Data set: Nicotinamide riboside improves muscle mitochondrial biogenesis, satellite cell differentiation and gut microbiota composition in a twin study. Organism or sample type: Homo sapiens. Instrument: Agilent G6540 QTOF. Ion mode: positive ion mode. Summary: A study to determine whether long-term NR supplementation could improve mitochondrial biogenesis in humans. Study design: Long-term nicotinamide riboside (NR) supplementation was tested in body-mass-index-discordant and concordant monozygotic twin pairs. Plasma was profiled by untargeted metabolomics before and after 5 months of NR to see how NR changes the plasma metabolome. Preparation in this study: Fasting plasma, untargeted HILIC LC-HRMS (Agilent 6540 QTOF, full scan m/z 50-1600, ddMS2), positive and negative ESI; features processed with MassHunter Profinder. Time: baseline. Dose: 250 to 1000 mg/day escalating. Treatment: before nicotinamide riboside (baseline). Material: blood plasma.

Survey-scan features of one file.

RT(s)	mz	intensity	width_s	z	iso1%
692	165.112	4.3e2	10	-	-
692	466.369	4.1e2	8	-	-
692	213.197	1.0e3	10	-	-
692	226.122	4.7e2	9	-	-
692	319.286	4.4e2	6	-	-
692	366.319	4.0e2	4	-	-
693	354.336	7.0e2	31	-	-
693	283.172	4.8e2	4	-	-
693	703.535	4.5e2	8	-	-
693	144.136	3.9e2	2	-	-
693	89.069	3.8e2	10	-	-
693	182.961	3.8e2	6	-	-
694	312.160	6.0e2	11	-	-
694	408.331	5.3e2	34	-	-
694	272.258	5.1e2	18	-	-
694	528.432	4.2e2	16	-	-
694	396.357	6.1e2	7	-	-
694	369.347	5.0e2	18	-	-
694	547.406	4.5e2	4	-	-
695	243.288	1.2e3	44	-	-
695	365.346	8.9e2	4	-	-
695	242.220	8.6e2	6	-	-
695	149.070	6.2e2	5	-	-
695	234.099	5.3e2	4	-	-
695	211.142	4.6e2	5	-	-
695	209.163	7.6e2	20	-	-
695	153.138	5.4e2	9	-	-
695	256.172	4.8e2	3	-	-
695	406.201	4.4e2	15	-	-
695	616.477	4.4e2	4	-	-
697	410.354	4.5e2	6	-	-
697	127.086	4.3e2	13	-	-
697	196.125	3.8e2	6	-	-
697	290.284	6.7e2	18	-	-
697	288.253	5.1e2	12	-	-
697	255.207	4.4e2	5	-	-
698	227.174	1.8e3	7	-	-
698	372.274	8.3e2	43	-	-
698	327.197	4.7e2	4	-	-
698	372.343	4.5e2	9	-	-
698	394.316	4.1e2	7	-	-
698	208.134	4.0e2	7	-	-
698	347.313	6.3e2	11	-	-
698	126.110	5.5e2	13	-	-
698	406.205	3.7e2	14	-	-
699	226.180	1.8e3	53	-	-
699	107.070	3.7e2	21	-	-
700	316.319	7.0e2	9	-	-
700	89.060	6.2e2	8	-	-
700	240.201	5.5e2	7	-	-
700	183.103	4.4e2	4	-	-
700	466.377	3.9e2	4	-	-
700	213.146	1.2e3	4	-	-
700	513.419	9.7e2	33	-	-
700	392.288	6.3e2	34	-	-
700	277.195	5.9e2	6	-	-
700	311.186	4.1e2	4	-	-
700	228.157	3.9e2	5	-	-
701	352.321	6.6e2	18	-	-
701	484.409	5.4e2	12	-	-
701	410.346	4.8e2	10	-	-
701	325.203	4.2e2	4	-	-
701	227.171	1.9e3	4	-	-
701	193.142	8.4e2	10	-	-
701	300.202	6.6e2	13	-	-
701	141.103	5.1e2	14	-	-
702	242.220	7.4e2	3	-	-
702	92.933	6.6e2	18	-	-
702	200.165	6.6e2	18	-	-
702	223.217	5.1e2	18	-	-
702	356.078	4.4e2	35	-	-
703	285.298	1.3e3	69	-	-
703	234.101	4.7e2	6	-	-
703	255.207	4.5e2	7	-	-
703	437.373	3.7e2	13	-	-
703	131.162	6.9e2	17	-	-
703	237.234	5.1e2	4	-	-
704	325.200	7.4e2	10	-	-
704	322.283	7.1e2	10	-	-
704	208.171	6.1e2	6	-	-
704	343.296	5.2e2	18	-	-
704	208.133	5.0e2	8	-	-
704	396.354	4.9e2	5	-	-
704	156.138	4.0e2	18	-	-
704	572.450	3.8e2	8	-	-
705	363.310	1.2e3	15	-	-
705	337.331	7.1e2	6	-	-
705	167.154	5.4e2	13	-	-
705	421.353	4.5e2	2	-	-
705	267.174	3.8e2	5	-	-
705	289.293	6.7e2	23	-	-
705	211.143	4.9e2	7	-	-
706	199.129	1.1e3	37	-	-
706	462.322	7.5e2	42	-	-
706	199.182	3.9e2	7	-	-
706	251.153	7.2e2	7	-	-
706	528.434	6.3e2	14	-	-
706	244.263	4.6e2	19	-	-
706	438.338	4.3e2	7	-	-
707	394.164	9.4e2	25	-	-
